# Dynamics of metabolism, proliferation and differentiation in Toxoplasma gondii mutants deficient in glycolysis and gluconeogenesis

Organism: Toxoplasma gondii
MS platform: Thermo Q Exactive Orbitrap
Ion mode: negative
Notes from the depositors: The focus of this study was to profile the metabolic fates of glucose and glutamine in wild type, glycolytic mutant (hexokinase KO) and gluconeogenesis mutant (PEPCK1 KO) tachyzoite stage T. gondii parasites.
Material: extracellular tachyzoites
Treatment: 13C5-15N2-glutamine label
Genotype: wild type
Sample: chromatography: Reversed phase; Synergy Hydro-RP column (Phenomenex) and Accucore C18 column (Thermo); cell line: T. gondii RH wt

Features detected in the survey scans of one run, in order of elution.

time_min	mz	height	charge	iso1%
5.13	193.035	5.3e4	-	-
5.13	213.071	3.6e4	-	-
5.13	137.023	1.3e5	-	-
5.15	122.024	1.5e5	-	-
5.15	374.157	7.8e4	-	-
5.18	317.155	3.9e4	-	-
5.28	129.055	2.2e5	-	-
5.29	233.931	5.4e4	-	-
5.29	121.028	1.5e5	-	-
5.29	131.070	1.4e5	-	-
5.30	128.034	1.3e5	-	-
5.30	159.065	1.2e5	-	-
5.30	344.183	5.1e4	-	-
5.30	201.076	3.6e4	-	-
5.32	382.139	5.5e4	-	-
5.35	347.166	8.9e4	-	-
5.36	406.162	4.6e4	-	-
5.39	387.189	1.1e5	1	18
5.39	374.139	9.2e4	-	-
5.42	145.050	1.0e5	-	-
5.47	415.166	5.5e4	-	-
5.48	784.151	9.1e4	-	-
5.48	416.168	5.5e4	1	17
5.50	122.024	1.5e5	-	-
5.51	116.927	1.0e5	-	-
5.52	301.141	3.5e5	1	17
5.57	361.182	1.0e5	-	-
5.57	396.155	5.5e4	-	-
5.59	774.281	6.6e4	-	-
5.60	402.171	4.8e4	1	22
5.62	326.172	3.4e5	-	-
5.64	327.176	5.9e4	-	-
5.67	316.152	3.3e5	1	15
5.67	128.034	1.3e5	-	-
5.67	374.157	5.1e4	-	-
5.68	358.162	5.0e4	-	-
5.69	111.019	3.6e4	-	-
5.70	172.040	1.2e5	-	-
5.71	388.173	1.0e5	1	17
5.73	116.927	1.1e5	-	-
5.74	273.146	6.0e4	1	18
5.78	403.138	5.1e4	-	-
5.79	128.034	1.2e5	-	-
5.79	117.055	8.2e4	-	-
5.81	402.134	2.3e5	-	-
5.83	146.960	8.7e4	-	-
5.89	343.199	8.8e4	-	-
5.92	295.107	3.4e4	-	-
5.93	121.028	1.3e5	-	-
5.95	229.119	5.1e4	-	-
6.01	358.145	6.1e4	-	-
6.01	128.034	1.3e5	-	-
6.02	138.012	4.9e4	-	-
6.06	330.167	1.8e5	1	17
6.06	388.155	5.8e4	-	-
6.08	121.028	1.5e5	-	-
6.09	255.135	6.4e4	-	-
6.13	357.187	4.1e4	-	-
6.19	128.034	1.4e5	-	-
6.20	121.028	1.5e5	-	-
6.22	122.024	1.5e5	-	-
6.22	165.018	7.1e4	-	-
6.22	117.055	8.8e4	-	-
6.23	122.024	1.6e5	-	-
6.26	158.846	1.3e5	-	-
6.26	116.927	1.2e5	-	-
6.27	127.014	5.3e4	-	-
6.29	131.070	1.5e5	-	-
6.30	416.150	7.0e4	-	-
6.32	126.904	1.5e5	-	-
6.32	421.137	5.5e4	-	-
6.35	121.028	1.4e5	-	-
6.37	319.134	3.6e5	1	13
6.41	137.023	1.3e5	-	-
6.41	380.147	1.3e5	1	21
6.42	158.081	2.4e5	-	-
6.45	126.904	1.4e5	-	-
6.47	116.024	5.0e4	-	-
6.55	358.162	7.0e4	-	-
6.56	374.194	4.2e4	-	-
6.58	131.070	1.5e5	1	12
6.59	126.904	1.4e5	-	-
6.59	215.009	7.2e4	-	-
6.60	121.028	1.4e5	-	-
6.60	132.867	1.3e5	-	-
6.60	300.157	4.2e4	-	-
6.66	146.960	8.2e4	-	-
6.67	261.125	2.2e5	1	17
6.69	257.151	4.7e4	-	-
6.71	413.205	8.1e4	-	-
6.77	394.162	5.6e4	-	-
6.79	131.070	1.5e5	-	-
6.79	145.050	9.0e4	-	-
6.80	350.136	7.7e4	1	22
6.83	443.215	4.8e4	-	-
6.86	392.147	4.4e4	-	-
6.88	137.023	1.2e5	-	-
6.89	344.183	8.4e4	1	17
6.90	116.927	1.1e5	-	-
6.96	122.024	1.5e5	-	-
6.96	131.070	1.5e5	-	-
6.97	372.178	5.6e4	1	21
6.99	117.055	8.2e4	-	-
7.04	131.070	1.5e5	-	-
7.04	117.055	8.4e4	-	-
7.04	158.081	2.3e5	1	11
7.05	293.115	1.8e5	1	19
7.06	129.018	1.0e5	-	-
7.08	122.024	1.3e5	-	-
7.10	390.168	5.3e4	-	-
7.12	116.927	1.2e5	-	-
7.14	126.904	1.5e5	-	-
7.15	152.978	4.7e4	-	-
7.16	145.050	9.2e4	-	-
7.19	121.028	2.0e5	-	-
7.25	137.023	1.4e5	1	9
7.27	321.110	1.5e5	-	-
7.28	129.018	9.9e4	-	-
7.29	145.086	1.0e5	1	9
7.30	117.055	9.5e4	-	-
7.32	146.960	7.7e4	-	-
7.33	300.136	6.6e4	-	-
7.35	116.927	1.2e5	-	-
7.36	150.030	3.9e4	-	-
7.38	422.157	3.6e4	1	23
7.41	122.024	1.5e5	-	-
7.41	131.070	1.3e5	1	13
7.43	121.028	1.4e5	-	-
7.45	372.178	4.2e4	-	-
7.45	152.978	4.3e4	-	-
7.48	353.118	9.7e4	-	-
7.50	116.927	1.2e5	-	-
7.51	186.113	1.2e5	-	-
7.52	357.187	9.5e4	1	15
7.53	289.123	1.6e5	-	-
7.54	132.867	1.2e5	-	-
7.54	146.960	8.3e4	-	-
7.56	116.927	1.2e5	-	-
7.59	122.024	1.4e5	-	-
7.59	187.860	3.5e4	-	-
7.63	121.028	1.5e5	-	-
7.64	146.960	7.8e4	-	-
7.65	209.045	1.3e5	-	-
7.66	116.927	1.2e5	-	-
7.69	152.978	4.6e4	-	-
7.69	128.034	1.4e5	-	-
7.69	122.024	1.3e5	-	-
7.76	352.131	4.6e4	1	26
7.81	179.034	8.0e4	1	14
7.83	131.070	1.4e5	-	-
7.90	416.187	7.0e4	-	-
7.94	145.050	8.9e4	-	-
7.95	122.024	1.5e5	-	-
7.95	121.028	1.5e5	-	-
7.99	146.960	8.0e4	-	-
8.02	500.237	6.7e4	1	32
8.06	145.050	8.6e4	-	-
8.09	121.028	1.4e5	-	-
8.10	209.045	9.9e4	-	-
8.10	143.070	6.9e4	-	-
8.11	321.095	6.3e4	-	-
8.19	146.960	7.4e4	-	-
8.22	121.028	1.4e5	-	-
8.22	128.034	1.3e5	-	-
8.29	145.050	7.7e4	-	-
8.30	131.070	1.3e5	-	-
8.33	145.050	9.3e4	-	-
8.37	121.028	1.4e5	-	-
8.45	131.070	1.3e5	-	-
8.46	137.023	1.3e5	-	-
8.47	121.028	1.5e5	-	-
8.47	127.014	4.9e4	-	-
8.50	132.867	1.3e5	-	-
8.50	145.050	8.6e4	-	-
8.50	146.960	8.2e4	-	-
8.52	116.927	1.2e5	-	-
8.52	117.055	8.3e4	-	-
8.61	192.066	1.8e5	-	-
8.64	155.873	1.6e5	-	-
8.64	121.028	1.4e5	-	-
8.64	116.927	1.3e5	-	-
8.64	122.024	1.4e5	-	-
8.65	145.050	8.0e4	-	-
8.65	178.880	4.7e4	-	-
8.67	390.168	4.9e4	-	-
8.73	116.927	1.2e5	-	-
8.73	157.871	9.4e4	-	-
8.73	146.960	8.8e4	-	-
8.74	126.904	1.5e5	-	-
8.79	116.927	1.1e5	-	-
8.83	121.028	1.4e5	-	-
8.84	453.236	3.8e4	-	-
8.86	121.028	1.3e5	-	-
8.86	146.960	7.8e4	-	-
8.92	320.887	3.5e4	-	-
8.92	145.050	8.5e4	1	10
8.97	121.028	1.5e5	-	-
8.98	145.050	9.2e4	-	-
8.99	269.151	1.3e5	-	-
9.01	128.034	1.4e5	-	-
9.08	246.848	3.4e4	-	-
9.09	121.028	1.5e5	-	-
9.09	386.176	6.9e4	1	19
9.11	218.817	4.4e4	-	-
9.17	244.851	3.6e4	-	-
9.18	220.814	4.1e4	-	-
9.19	145.050	9.2e4	-	-
9.19	121.028	1.4e5	-	-
9.20	146.960	8.4e4	-	-
9.21	265.851	1.3e5	-	-
9.21	122.024	1.6e5	-	-
9.25	117.055	8.3e4	-	-
9.25	246.926	3.5e4	-	-
9.27	278.829	4.0e4	-	-
9.38	183.848	1.2e5	-	-
9.40	219.845	2.2e5	-	-
9.42	127.039	9.4e4	1	9
9.47	172.069	3.7e4	-	-
9.48	256.955	3.0e5	-	-
9.49	127.075	1.2e5	-	-
9.50	188.035	3.7e4	-	-
9.51	315.834	1.1e5	-	-
9.51	713.375	3.6e4	-	-
9.53	374.173	3.7e4	-	-
9.53	145.050	8.3e4	1	11
9.54	306.938	7.3e4	-	-
9.54	116.927	1.4e5	-	-
9.57	229.874	4.6e4	-	-
9.59	122.024	1.5e5	-	-
9.59	164.034	1.0e5	1	10
9.59	832.428	5.1e4	2	100
9.62	116.927	1.4e5	-	-
9.62	315.136	7.9e4	1	20
9.63	317.831	7.9e4	-	-
9.69	757.401	5.0e4	-	-
9.71	185.845	7.9e4	-	-
9.73	271.167	2.0e5	-	-
9.73	307.143	4.8e4	-	-
9.77	231.077	4.7e4	-	-
9.80	168.835	3.8e4	-	-
9.83	801.428	7.0e4	-	-
9.83	121.028	1.4e5	-	-
9.85	158.846	1.4e5	-	-
9.88	116.927	1.5e5	-	-
9.91	304.142	4.8e4	-	-
9.92	303.139	3.0e5	-	-
9.92	339.115	9.4e4	1	16
9.93	159.056	1.0e5	-	-
9.94	179.034	1.5e5	1	10
9.94	855.482	1.3e5	1	41
9.95	845.453	2.0e5	1	40
9.98	353.049	3.0e5	1	22
10.01	121.028	1.5e5	-	-
10.02	169.833	3.6e4	-	-
10.02	170.832	5.1e4	-	-
10.06	261.135	7.9e4	1	17
10.07	121.028	1.5e5	-	-
10.08	343.140	3.7e4	-	-
10.09	230.956	9.2e4	-	-
10.13	228.960	1.1e5	-	-
10.13	189.113	6.6e4	-	-
10.13	210.949	3.4e4	-	-
10.15	409.165	5.2e4	1	23
10.15	372.214	3.8e4	-	-
10.16	173.081	2.4e5	-	-
10.17	388.155	5.7e4	1	21
10.17	304.142	1.7e5	1	9
10.18	417.132	4.8e4	-	-
10.19	977.533	2.9e5	1	48
10.19	305.135	5.6e4	-	-
10.20	452.150	6.5e4	1	30
10.23	416.112	5.2e4	-	-
10.27	510.202	6.0e4	-	-
10.30	126.904	2.1e5	-	-
10.31	276.063	1.1e5	1	16
10.34	426.168	3.6e4	1	30
10.34	907.891	7.4e4	-	-
10.36	907.390	7.1e4	1	62
10.36	372.214	4.5e4	-	-
10.42	466.166	6.6e4	1	21
10.44	378.141	4.4e4	-	-
10.44	313.130	4.8e4	-	-
10.46	349.106	1.2e5	-	-
10.46	144.045	1.1e5	-	-
10.46	359.135	6.6e4	-	-
10.47	400.192	2.6e5	1	20
10.49	259.816	1.3e5	-	-
10.49	166.832	5.6e4	-	-
10.50	185.845	5.1e4	-	-
10.51	197.807	2.6e5	-	-
10.51	199.804	1.4e5	-	-
10.52	244.985	3.8e4	-	-
10.52	128.034	1.2e5	-	-
10.52	205.839	5.1e4	-	-
10.53	195.810	2.2e5	-	-
10.53	155.034	3.8e4	-	-
10.54	121.028	1.7e5	1	11
10.54	122.024	1.4e5	1	5
10.54	207.836	4.8e4	-	-
10.54	201.802	3.5e4	-	-
10.55	529.095	5.7e4	-	-
10.55	501.150	8.7e4	1	31
10.55	533.087	3.8e4	1	20
10.56	561.075	7.3e4	1	22
10.56	493.149	8.0e4	-	-
10.57	492.145	2.9e5	-	-
10.59	209.079	3.4e4	-	-
10.59	126.904	1.9e5	-	-
10.60	129.018	1.1e5	-	-
10.60	316.213	5.2e4	-	-
10.64	122.024	1.5e5	-	-
10.64	215.009	6.7e4	-	-
10.64	152.978	5.6e4	-	-
10.65	131.070	1.4e5	-	-
10.65	435.168	1.4e5	-	-
10.65	248.114	4.9e4	-	-
10.65	348.130	4.1e4	-	-
10.66	548.159	1.2e5	1	23
10.66	527.098	1.0e5	-	-
10.66	537.127	9.4e4	-	-
10.66	596.002	4.7e4	-	-
10.66	522.050	4.2e4	-	-
10.68	408.207	6.1e4	-	-
10.68	594.004	5.3e4	-	-
10.68	473.141	7.9e4	-	-
10.68	457.120	6.5e4	1	31
10.68	387.121	6.4e4	-	-
10.68	558.027	5.5e4	-	-
10.68	486.074	4.1e4	-	-
10.69	183.848	7.9e4	-	-
10.73	193.050	3.5e4	-	-
10.73	356.219	4.1e4	-	-
10.74	145.086	2.2e5	-	-
10.74	231.124	4.1e4	-	-
10.74	458.065	1.0e5	1	21
10.75	400.209	4.0e4	-	-
10.76	134.048	5.0e4	-	-
10.77	129.055	1.8e5	-	-
10.77	378.141	5.8e4	1	26
10.80	182.988	4.2e4	-	-
10.82	227.092	5.7e4	-	-
10.83	447.142	1.3e5	1	26
10.83	249.023	5.6e4	1	14
10.88	337.123	3.3e5	1	17
10.88	373.100	7.1e4	-	-
10.90	285.182	5.8e4	-	-
10.99	356.208	3.4e4	-	-
11.01	163.039	9.2e4	-	-
11.03	434.177	5.0e4	-	-
11.07	285.182	7.1e4	1	15
11.13	243.124	3.8e4	-	-
11.16	451.129	1.1e5	-	-
11.16	453.125	3.9e4	1	31
11.21	300.088	9.3e4	-	-
11.22	301.092	4.2e4	-	-
11.23	360.240	1.6e5	1	19
11.24	137.023	1.8e5	-	-
11.28	600.144	4.5e4	1	33
11.32	417.131	1.2e5	-	-
11.34	303.218	4.3e4	-	-
11.35	461.158	5.7e4	1	31
11.39	404.266	4.1e4	-	-
11.40	394.237	3.7e4	-	-
11.41	230.986	4.4e4	-	-
11.42	127.014	5.5e4	-	-
11.42	380.221	3.6e4	-	-
11.43	390.250	3.6e4	1	27
11.43	475.164	3.5e4	-	-
11.46	165.018	9.6e4	-	-
11.47	521.140	4.2e4	-	-
11.49	369.229	6.2e4	1	33
11.50	137.023	1.4e5	-	-
11.51	642.308	6.5e4	-	-
11.53	343.121	3.6e4	-	-
11.54	413.266	4.0e4	-	-
11.55	589.202	3.5e5	1	35
11.55	374.255	3.4e5	1	22
11.55	534.192	2.8e5	1	27
11.55	364.226	2.3e5	1	22
11.55	129.018	1.0e5	-	-
11.55	146.960	9.1e4	-	-
11.55	579.174	7.7e4	1	22
11.55	173.045	7.5e4	-	-
11.55	603.122	6.4e4	1	29
11.55	543.197	4.4e4	-	-
11.55	499.167	3.7e4	-	-
11.55	133.086	9.7e4	-	-
11.56	429.167	6.3e4	-	-
11.57	201.113	2.6e5	1	10
11.57	569.145	6.2e4	1	30
11.58	361.151	4.2e4	-	-
11.59	239.129	6.9e4	-	-
11.60	380.221	6.1e4	-	-
11.61	640.292	4.5e4	1	42
11.62	390.250	5.0e4	-	-
11.64	342.229	6.3e4	-	-
11.70	129.055	1.6e5	-	-
11.72	388.271	7.7e4	-	-
11.78	228.160	5.0e4	-	-
11.80	225.113	3.6e4	-	-
